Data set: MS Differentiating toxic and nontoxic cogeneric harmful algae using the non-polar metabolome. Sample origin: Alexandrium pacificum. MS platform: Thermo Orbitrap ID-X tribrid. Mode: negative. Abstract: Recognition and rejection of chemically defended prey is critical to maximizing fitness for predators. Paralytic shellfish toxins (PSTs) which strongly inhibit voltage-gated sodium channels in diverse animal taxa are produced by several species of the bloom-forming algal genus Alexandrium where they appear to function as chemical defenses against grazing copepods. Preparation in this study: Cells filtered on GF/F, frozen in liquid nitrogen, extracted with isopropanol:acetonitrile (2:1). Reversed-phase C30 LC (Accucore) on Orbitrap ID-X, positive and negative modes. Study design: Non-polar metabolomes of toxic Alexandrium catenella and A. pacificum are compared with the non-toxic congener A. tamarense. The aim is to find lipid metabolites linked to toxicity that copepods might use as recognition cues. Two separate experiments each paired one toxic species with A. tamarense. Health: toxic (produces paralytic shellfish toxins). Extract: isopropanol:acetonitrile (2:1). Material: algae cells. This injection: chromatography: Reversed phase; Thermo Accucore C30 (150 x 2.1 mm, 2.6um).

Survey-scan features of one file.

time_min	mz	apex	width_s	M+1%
1.83	506.162	4.0e5	4	-
1.83	639.411	3.3e5	40	-
1.83	313.275	3.1e5	7	-
1.83	471.333	3.0e5	19	-
1.83	470.321	2.3e5	18	-
1.83	507.274	2.2e5	6	-
1.83	515.360	2.2e5	25	-
1.83	608.380	2.0e5	6	59
1.83	637.395	1.9e5	20	-
1.83	683.347	1.4e5	7	-
1.84	379.285	5.5e5	7	-
1.84	641.336	2.3e5	8	-
1.84	500.368	2.3e5	8	-
1.84	453.323	8.5e5	22	32
1.84	313.239	6.8e5	10	-
1.84	539.360	6.0e5	30	35
1.84	909.450	3.2e5	6	58
1.84	424.315	2.8e5	20	-
1.84	611.380	2.8e5	18	-
1.84	921.450	2.4e5	6	-
1.84	641.390	1.8e5	38	-
1.84	349.205	1.5e5	6	-
1.85	341.269	9.9e5	7	25
1.85	443.338	6.9e5	6	30
1.85	429.322	5.8e5	12	34
1.85	495.334	4.8e5	37	-
1.85	525.344	4.2e5	39	-
1.85	371.316	4.1e5	8	-
1.85	423.236	4.1e5	4	-
1.85	706.474	3.6e5	3	-
1.85	395.244	3.6e5	4	-
1.85	595.385	3.6e5	17	-
1.85	449.236	2.7e5	4	-
1.85	551.360	2.7e5	22	-
1.85	581.369	2.6e5	25	-
1.85	497.232	2.1e5	7	-
1.85	403.195	2.0e5	3	-
1.85	713.448	1.9e5	6	-
1.85	733.394	1.8e5	6	-
1.85	584.388	1.8e5	17	-
1.85	533.209	1.8e5	4	-
1.85	764.396	1.8e5	3	-
1.85	409.239	1.8e5	2	-
1.85	486.353	1.7e5	13	-
1.85	489.269	1.7e5	5	-
1.85	501.344	1.7e5	20	-
1.85	640.415	1.6e5	14	-
1.85	685.417	1.6e5	17	-
1.85	755.495	1.5e5	6	-
1.85	600.420	1.5e5	11	-
1.85	429.359	1.5e5	8	-
1.85	654.430	1.4e5	12	-
1.85	599.453	1.4e5	6	-
1.85	305.216	1.4e5	8	-
1.86	712.947	8.6e5	8	-
1.86	553.376	7.5e5	15	40
1.86	527.360	6.3e5	14	34
1.86	449.164	5.3e5	4	-
1.86	159.975	4.5e5	14	-
1.86	457.354	4.1e5	13	-
1.86	555.353	3.9e5	40	43
1.86	303.200	3.2e5	7	-
1.86	599.380	2.6e5	18	-
1.86	173.435	2.3e5	35	-
1.86	521.350	2.2e5	11	-
1.86	657.422	1.8e5	19	-
1.86	458.236	1.8e5	5	-
1.86	725.448	1.7e5	23	-
1.86	493.318	1.7e5	10	-
1.86	503.315	1.6e5	7	-
1.86	397.169	1.5e5	3	-
1.86	784.994	1.4e5	5	-
1.87	509.349	5.3e5	18	30
1.87	411.242	2.4e5	4	-
1.87	478.128	2.3e5	3	-
1.87	156.981	2.3e5	8	-
1.87	418.263	2.0e5	3	-
1.87	711.432	1.8e5	6	-
1.87	637.372	1.6e5	4	-
1.87	299.259	1.5e5	12	-
1.87	621.400	1.5e5	22	-
1.87	587.380	1.4e5	9	-
1.87	861.434	1.4e5	4	-
1.87	607.385	1.4e5	8	-
1.87	667.352	1.4e5	10	-
1.87	445.188	1.4e5	5	-
1.88	257.213	9.0e5	7	18
1.88	395.153	3.4e5	5	-
1.88	685.362	1.6e5	10	-
1.88	487.365	1.5e5	12	-
1.88	751.464	1.5e5	3	-
1.89	685.179	9.0e5	6	44
1.89	874.605	2.3e5	3	-
1.89	866.567	1.9e5	3	76
1.90	537.184	6.0e5	4	-
1.90	869.548	5.9e5	6	57
1.90	413.177	5.8e5	4	-
1.90	875.608	2.4e5	3	-
1.90	513.065	2.4e5	4	-
1.90	628.414	1.6e5	24	-
1.90	627.320	1.5e5	26	-
1.91	609.328	7.6e5	5	42
1.91	491.194	5.4e5	6	24
1.91	823.542	5.1e5	6	51
1.91	1001.387	3.2e5	3	52
1.91	440.196	3.1e5	4	-
1.91	461.268	2.3e5	7	-
1.91	919.414	2.0e5	3	77
1.91	299.098	1.4e5	8	-
1.92	427.286	4.0e5	5	-
1.92	525.254	3.1e5	7	-
1.92	685.402	2.2e5	3	-
1.92	715.413	2.1e5	3	-
1.92	385.332	2.1e5	12	-
1.92	445.273	1.5e5	7	-
1.92	1365.976	1.4e5	57	-
1.93	511.068	2.1e5	5	-
1.93	383.223	1.9e5	4	-
1.93	373.010	1.5e5	23	-
1.94	711.399	9.2e5	6	32
1.94	170.833	7.4e5	3	-
1.94	341.195	7.1e5	8	26
1.94	168.836	4.7e5	3	-
1.94	172.830	4.0e5	3	-
1.94	483.274	2.3e5	5	-
1.94	963.386	1.8e5	3	-
1.95	373.111	9.4e5	3	-
1.95	264.161	4.1e5	6	-
1.95	536.345	3.2e5	7	-
1.95	381.247	2.3e5	4	-
1.95	200.859	2.2e5	4	-
1.95	765.535	2.1e5	5	-
1.95	174.829	1.9e5	2	-
1.95	683.347	1.4e5	4	-
1.95	585.309	1.4e5	5	-
1.96	897.372	5.3e5	3	66
1.96	417.211	4.3e5	7	-
1.96	305.179	2.1e5	9	-
1.96	297.222	1.9e5	4	-
1.96	1158.552	2.8e5	3	87
1.96	501.381	1.7e5	16	-
1.96	325.275	1.4e5	8	-
1.97	327.254	8.5e5	9	21
1.97	828.567	5.5e5	4	42
1.97	588.375	3.0e5	5	-
1.97	559.327	2.9e5	11	-
1.97	393.301	2.4e5	7	-
1.97	449.328	2.3e5	7	-
1.97	463.238	2.0e5	4	-
1.97	461.304	1.8e5	3	-
1.97	643.406	1.7e5	17	-
1.97	696.441	1.5e5	8	-
1.97	623.379	1.4e5	7	-
1.97	229.196	1.4e5	3	-
1.98	509.290	5.2e5	6	38
1.98	539.321	2.9e5	3	-
1.98	173.436	2.3e5	9	-
1.98	1091.719	1.7e5	3	-
1.98	783.490	1.7e5	8	-
1.98	543.334	1.4e5	7	-
1.99	821.436	8.8e5	6	49
1.99	477.253	1.9e5	4	-
1.99	699.379	1.5e5	14	-
2.00	716.393	3.8e5	8	104
2.00	681.422	2.1e5	27	-
2.00	405.017	1.5e5	10	-
2.00	707.437	1.4e5	24	-
2.01	602.352	5.8e5	6	37
2.01	1513.099	3.7e5	3	95
2.01	543.391	3.2e5	17	-
2.01	315.218	2.4e5	4	-
2.01	476.303	2.3e5	2	-
2.01	421.260	1.9e5	7	-
2.01	1654.085	1.7e5	2	-
2.01	424.351	1.6e5	4	-
2.01	461.364	1.5e5	3	-
2.02	1164.721	7.6e5	4	80
2.02	524.337	7.3e5	5	-
2.02	381.231	6.3e5	6	28
2.02	709.384	5.1e5	6	31
2.02	479.339	3.5e5	28	33
2.02	629.348	2.4e5	6	-
2.02	526.334	2.0e5	4	-
2.02	720.400	1.8e5	4	-
2.02	747.396	1.7e5	3	-
2.02	437.023	1.5e5	3	-
2.02	337.275	1.5e5	9	-
2.03	736.506	1.4e5	4	-
2.04	594.386	6.8e5	4	-
2.04	333.220	5.8e5	4	-
2.04	759.396	2.0e5	3	-
2.04	335.217	1.7e5	4	-
2.04	682.498	1.5e5	3	-
2.05	505.303	6.1e5	4	-
2.05	285.244	6.0e5	4	-
2.05	491.269	3.1e5	4	-
2.05	450.359	1.8e5	3	-
2.05	463.344	1.7e5	9	-
2.05	622.440	1.6e5	6	-
2.06	646.417	2.2e5	3	-
2.06	1565.964	1.5e5	37	-
2.07	438.331	2.9e5	13	-
2.07	949.481	2.4e5	4	-
2.07	508.374	2.3e5	12	-
2.07	618.385	2.2e5	7	-
2.07	600.420	2.2e5	13	-
2.07	669.367	2.1e5	3	-
2.07	409.227	2.1e5	3	-
2.07	397.260	2.0e5	5	-
2.07	657.422	1.7e5	8	-
2.07	1365.976	1.5e5	6	-
2.07	517.331	1.4e5	5	-
2.07	383.328	7.3e5	3	-
2.07	341.306	4.2e5	7	-
2.07	541.249	3.0e5	3	-
2.07	329.233	2.3e5	3	-
2.07	386.197	2.2e5	3	-
2.07	734.186	2.1e5	3	-
2.07	697.396	1.8e5	5	-
2.07	771.490	1.5e5	4	-
2.07	485.377	1.4e5	9	-
2.08	381.247	6.7e5	8	27
2.08	560.380	4.0e5	4	-
2.08	500.368	3.7e5	9	-
2.08	629.427	2.2e5	16	-
2.08	624.419	1.7e5	18	-
2.09	375.127	7.9e5	4	34
2.09	368.289	5.3e5	12	-
2.09	497.259	4.2e5	3	-
2.09	505.285	4.0e5	3	-
2.09	275.202	3.6e5	3	-
2.09	401.254	3.3e5	5	-
2.09	395.259	2.4e5	2	-
2.09	231.932	2.1e5	3	-
2.09	375.236	1.8e5	3	-
2.10	401.164	8.2e5	3	-
2.10	611.470	8.0e5	2	38
2.10	670.417	6.3e5	4	43
2.10	513.311	5.9e5	4	-
2.10	399.348	4.9e5	8	-
2.10	790.511	4.2e5	4	-
2.10	538.316	4.0e5	4	-
2.10	489.336	3.9e5	4	-
2.10	468.342	3.7e5	32	-
2.10	700.198	2.4e5	4	-
2.10	615.447	2.2e5	13	-
2.10	461.304	1.4e5	4	-
2.10	813.945	1.4e5	5	-
2.10	644.401	1.4e5	2	-
2.11	159.975	7.3e5	4	-
2.11	156.981	3.0e5	5	-
2.11	557.335	2.7e5	6	-
2.11	558.409	2.0e5	4	-
2.12	391.252	8.4e5	3	-
2.12	859.452	4.8e5	6	51
2.12	400.315	4.1e5	7	-
2.12	713.484	3.7e5	18	-
2.12	489.278	3.6e5	3	-
2.12	875.560	3.0e5	2	-
2.12	671.438	2.5e5	12	-
2.12	571.458	1.9e5	5	-
2.13	551.397	9.7e5	12	41
2.13	427.307	9.5e5	7	-
2.13	513.381	9.4e5	9	29
2.13	567.390	9.3e5	14	35
2.13	611.416	8.1e5	14	37
2.13	613.432	7.9e5	14	47
2.13	541.376	7.3e5	31	34
2.13	709.490	7.2e5	8	40
2.13	651.448	7.0e5	11	-
2.13	697.490	6.9e5	12	-
2.13	623.416	6.8e5	8	-
2.13	669.458	6.7e5	11	57
2.13	667.443	6.5e5	11	-
2.13	501.287	6.4e5	3	-
2.13	679.479	6.4e5	10	-
2.13	735.409	6.3e5	3	-
2.13	655.442	6.3e5	18	44
2.13	739.500	6.0e5	4	36
2.13	542.416	6.0e5	9	-
2.13	593.406	5.9e5	8	39
2.13	655.479	5.8e5	17	-
2.13	683.474	5.5e5	10	43
2.13	685.215	5.5e5	3	42
2.13	607.421	5.4e5	9	-
2.13	711.469	5.3e5	10	-
2.13	583.385	4.9e5	22	-
2.13	609.400	4.9e5	14	-
2.13	671.474	4.9e5	7	-
2.13	653.427	4.7e5	15	-
2.13	737.485	4.6e5	8	-
2.13	727.464	4.6e5	4	-
2.13	683.437	4.3e5	15	-
2.13	987.515	4.2e5	4	-
2.13	735.505	4.0e5	8	-
2.13	697.453	4.0e5	10	-
2.13	707.474	4.0e5	7	48
2.13	654.467	4.0e5	10	-
2.13	741.480	3.9e5	8	-
2.13	577.410	3.9e5	7	-
2.13	693.458	3.8e5	8	-
2.13	710.505	3.7e5	2	-
2.13	723.469	3.6e5	12	-
2.13	781.511	3.5e5	7	-
2.13	643.479	3.5e5	4	-
2.13	729.404	3.4e5	4	-
2.13	323.259	3.4e5	3	-
2.13	685.490	3.3e5	7	-
2.13	598.404	3.3e5	10	-
2.13	613.395	3.2e5	36	-
2.13	665.427	3.1e5	8	-
2.13	669.422	3.0e5	10	-
2.13	415.270	3.0e5	3	-
2.13	642.430	2.6e5	9	-
2.13	549.381	2.6e5	12	-
2.13	795.490	2.4e5	5	-
2.13	619.421	2.3e5	10	-
2.13	825.538	2.2e5	7	-
2.14	425.364	9.6e5	13	37
2.14	625.432	9.5e5	11	39
2.14	423.291	9.2e5	6	30
2.14	833.437	7.9e5	4	-
2.14	382.304	7.3e5	9	-
2.14	684.433	7.0e5	3	33
2.14	429.286	6.6e5	4	-
2.14	637.432	6.3e5	13	42
2.14	681.458	6.3e5	9	56
2.14	854.543	5.4e5	3	80
2.14	665.463	5.4e5	8	47
2.14	493.354	4.9e5	14	-
2.14	699.469	4.8e5	6	-
2.14	571.421	4.8e5	9	-
2.14	579.390	4.8e5	12	-
2.14	755.495	4.4e5	4	-
2.14	783.526	4.2e5	7	-
2.14	585.400	4.1e5	17	-
2.14	627.411	3.6e5	18	-
2.14	657.458	3.6e5	9	-
2.14	605.442	3.5e5	14	-
2.14	779.532	3.3e5	6	-
2.14	727.500	3.3e5	22	-
2.14	685.453	3.3e5	7	-
2.14	529.412	3.2e5	8	-
2.14	809.542	3.2e5	6	-
2.14	709.453	3.2e5	10	-
2.14	721.490	2.7e5	9	-
2.14	565.374	2.5e5	19	-
2.14	498.425	2.5e5	4	-
2.14	636.456	2.4e5	8	-
2.14	477.359	2.3e5	5	-
2.14	601.432	2.1e5	9	-
2.14	691.479	2.0e5	13	-
2.14	379.285	1.9e5	8	-
2.15	537.381	8.5e5	15	35
2.15	507.370	7.2e5	13	-
2.15	523.365	7.2e5	14	46
2.15	695.474	6.6e5	8	49
2.15	641.463	6.6e5	15	37
2.15	585.437	6.6e5	8	-
2.15	599.416	6.5e5	15	-
2.15	521.386	6.2e5	12	41
2.15	557.405	5.4e5	13	-
2.15	535.402	5.3e5	9	37
2.15	725.485	5.3e5	13	37
2.15	627.447	5.0e5	17	60
2.15	833.461	4.5e5	3	-
2.15	662.346	4.3e5	5	-
2.15	536.361	3.9e5	2	-
2.15	769.511	3.7e5	6	-
2.15	854.491	3.6e5	3	-
2.15	699.505	3.2e5	8	-
2.15	649.432	3.1e5	8	-
2.15	795.527	3.1e5	9	-
2.15	741.516	3.0e5	13	-
2.15	285.207	2.6e5	3	-
2.15	663.448	2.4e5	19	-
2.15	651.411	2.2e5	24	-
2.15	823.522	2.2e5	3	-
2.15	615.411	2.2e5	9	-
2.15	749.485	1.9e5	15	-
2.16	653.463	9.9e5	9	-
2.16	720.352	8.7e5	3	-
2.16	540.400	8.6e5	9	-
2.16	526.384	8.4e5	9	-
2.16	597.400	7.9e5	15	-
2.16	485.349	6.4e5	15	36
2.16	851.472	6.0e5	3	61
2.16	335.226	6.0e5	4	-
2.16	598.440	5.4e5	6	-
2.16	486.389	5.2e5	4	-
2.16	639.388	5.0e5	4	-
2.16	519.301	4.8e5	3	-
2.16	640.451	4.7e5	10	-
2.16	475.268	4.1e5	6	-
2.16	679.443	3.8e5	7	-
2.16	652.451	3.7e5	6	-
2.16	677.463	3.6e5	6	-
2.16	863.447	3.5e5	3	-
2.16	698.493	3.4e5	14	-
2.16	385.332	3.3e5	8	-
